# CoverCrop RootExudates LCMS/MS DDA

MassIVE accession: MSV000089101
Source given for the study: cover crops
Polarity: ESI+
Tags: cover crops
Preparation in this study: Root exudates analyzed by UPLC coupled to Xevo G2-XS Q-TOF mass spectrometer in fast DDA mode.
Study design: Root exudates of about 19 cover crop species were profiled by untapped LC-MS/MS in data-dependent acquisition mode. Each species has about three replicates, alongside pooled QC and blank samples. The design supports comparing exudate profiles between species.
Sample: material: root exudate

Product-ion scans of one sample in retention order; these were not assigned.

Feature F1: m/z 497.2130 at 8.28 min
110.030;104,
110.037;251,
123.042;99,
210.087;999,
211.086;58,
211.100;50,
309.129;61,
311.150;121

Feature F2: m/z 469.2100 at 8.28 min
137.033;700,
147.124;468,
173.132;489,
213.132;521,
215.155;542,
226.129;563,
259.231;999,
295.140;489,
299.138;489,
405.258;521

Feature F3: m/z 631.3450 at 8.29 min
131.068;999,
270.122;562,
308.186;979,
423.221;541,
496.480;853,
509.333;541,
518.158;562,
547.957;645,
568.316;520,
593.343;583

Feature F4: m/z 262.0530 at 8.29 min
123.083;457,
124.999;253,
153.077;218,
161.046;253,
174.133;331,
191.092;303,
203.098;228,
220.115;295,
247.063;999,
248.065;324

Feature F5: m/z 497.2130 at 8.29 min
110.034;224,
123.042;76,
210.087;999,
211.087;123,
309.134;129,
311.146;119

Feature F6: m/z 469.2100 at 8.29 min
105.079;719,
231.149;999,
247.180;653,
274.143;626,
311.203;546,
335.283;466,
387.109;506,
410.172;653,
428.150;879,
451.280;620

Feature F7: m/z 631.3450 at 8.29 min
285.231;757,
287.161;757,
315.144;848,
398.196;968,
415.247;878,
466.550;818,
577.354;818,
586.166;999,
593.284;757,
614.237;787

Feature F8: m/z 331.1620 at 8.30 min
177.059;143,
203.070;88,
203.104;98,
203.114;144,
217.085;667,
227.107;999,
228.109;264,
228.121;149,
229.121;148,
241.126;92

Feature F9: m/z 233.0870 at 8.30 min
91.053;457,
134.072;676,
141.073;367,
142.079;342,
159.083;999,
162.065;843,
162.072;758,
173.093;542,
174.101;899,
174.108;328

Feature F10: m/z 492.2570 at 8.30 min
259.129;438,
274.175;293,
291.158;513,
319.151;216,
319.166;356,
323.186;258,
351.178;999,
351.197;342,
352.184;411,
355.216;319

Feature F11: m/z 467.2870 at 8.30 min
138.104;999,
145.093;492,
231.105;552,
241.093;403,
248.130;582,
281.055;492,
319.218;805,
339.134;433,
409.156;477,
431.245;462

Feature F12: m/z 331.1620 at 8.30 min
215.107;117,
217.078;96,
217.087;394,
219.111;105,
227.109;999,
228.113;251,
228.124;104,
231.112;97,
241.122;98,
295.172;140

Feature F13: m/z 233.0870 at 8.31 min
134.073;450,
134.082;182,
142.081;159,
145.099;183,
159.081;600,
162.069;999,
163.073;166,
163.080;449,
173.098;624,
174.106;709

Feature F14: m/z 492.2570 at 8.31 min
259.133;211,
287.135;174,
291.160;659,
323.186;333,
324.195;245,
351.183;999,
352.184;259,
355.203;187,
355.216;470,
383.221;251

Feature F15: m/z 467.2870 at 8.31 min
107.048;236,
135.127;534,
168.144;230,
219.172;180,
237.090;174,
304.163;225,
312.047;169,
341.170;186,
381.220;163,
467.292;999

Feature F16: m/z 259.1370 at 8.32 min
125.092;528,
136.934;999,
142.079;371,
173.127;597,
189.104;586,
202.080;396,
216.096;627,
226.112;413,
242.189;380,
245.075;438

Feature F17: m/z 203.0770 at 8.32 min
56.969;71,
66.033;80,
91.054;111,
93.046;102,
119.092;99,
129.071;128,
131.087;999,
142.088;69,
188.142;77,
203.077;70

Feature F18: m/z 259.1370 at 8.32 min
96.081;539,
127.003;745,
136.930;571,
136.938;476,
159.116;476,
161.093;666,
167.099;619,
170.090;634,
242.191;491,
244.125;999

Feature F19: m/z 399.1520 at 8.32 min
139.077;294,
145.147;192,
168.071;169,
229.091;231,
265.185;231,
292.167;248,
300.196;215,
359.192;198,
359.224;999,
381.297;276

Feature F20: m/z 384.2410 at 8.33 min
138.094;277,
156.089;171,
171.081;377,
193.125;194,
239.133;171,
343.217;417,
343.229;999,
343.247;502,
344.228;247,
366.255;312

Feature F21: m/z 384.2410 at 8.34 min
142.074;402,
171.082;652,
173.075;402,
303.079;489,
316.996;999,
324.328;424,
348.252;424,
366.236;804,
367.216;413,
382.109;597

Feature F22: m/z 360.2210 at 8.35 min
128.031;576,
146.991;559,
149.097;937,
173.061;558,
187.017;931,
191.091;576,
193.131;491,
195.101;491,
319.227;999,
343.242;643

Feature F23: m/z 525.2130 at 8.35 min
193.140;337,
217.134;315,
318.152;452,
431.282;999,
451.193;484,
467.286;400,
483.292;505,
484.315;357,
497.209;410,
519.959;389

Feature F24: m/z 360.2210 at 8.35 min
107.085;508,
205.136;666,
262.176;456,
278.065;999,
278.853;859,
279.181;684,
298.228;579,
312.197;912,
319.159;456,
360.223;859

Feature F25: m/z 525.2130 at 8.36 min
215.859;414,
355.115;571,
355.202;514,
385.247;471,
407.207;599,
409.196;412,
420.159;799,
425.188;414,
439.038;542,
485.331;999

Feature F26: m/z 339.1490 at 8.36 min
124.989;344,
161.099;402,
195.111;574,
198.219;356,
207.129;379,
209.089;356,
251.194;344,
252.116;999,
253.116;356,
303.227;448

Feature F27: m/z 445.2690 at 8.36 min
249.168;196,
267.177;999,
293.192;156,
297.219;367,
305.192;165,
351.234;357,
387.222;194,
391.265;213,
409.278;824,
445.271;222

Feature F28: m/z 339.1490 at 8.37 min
80.028;553,
96.019;607,
142.011;589,
162.112;892,
251.155;802,
252.126;802,
293.196;874,
298.191;999,
304.143;571,
329.193;696

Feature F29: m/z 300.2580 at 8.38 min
71.089;331,
104.069;863,
104.075;999,
106.951;277,
133.102;365,
143.087;527,
163.156;351,
203.150;297,
268.091;533,
272.130;385

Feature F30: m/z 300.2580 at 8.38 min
104.071;990,
105.074;674,
107.088;410,
111.062;435,
156.093;401,
199.143;359,
213.130;461,
258.201;418,
283.210;563,
283.289;999
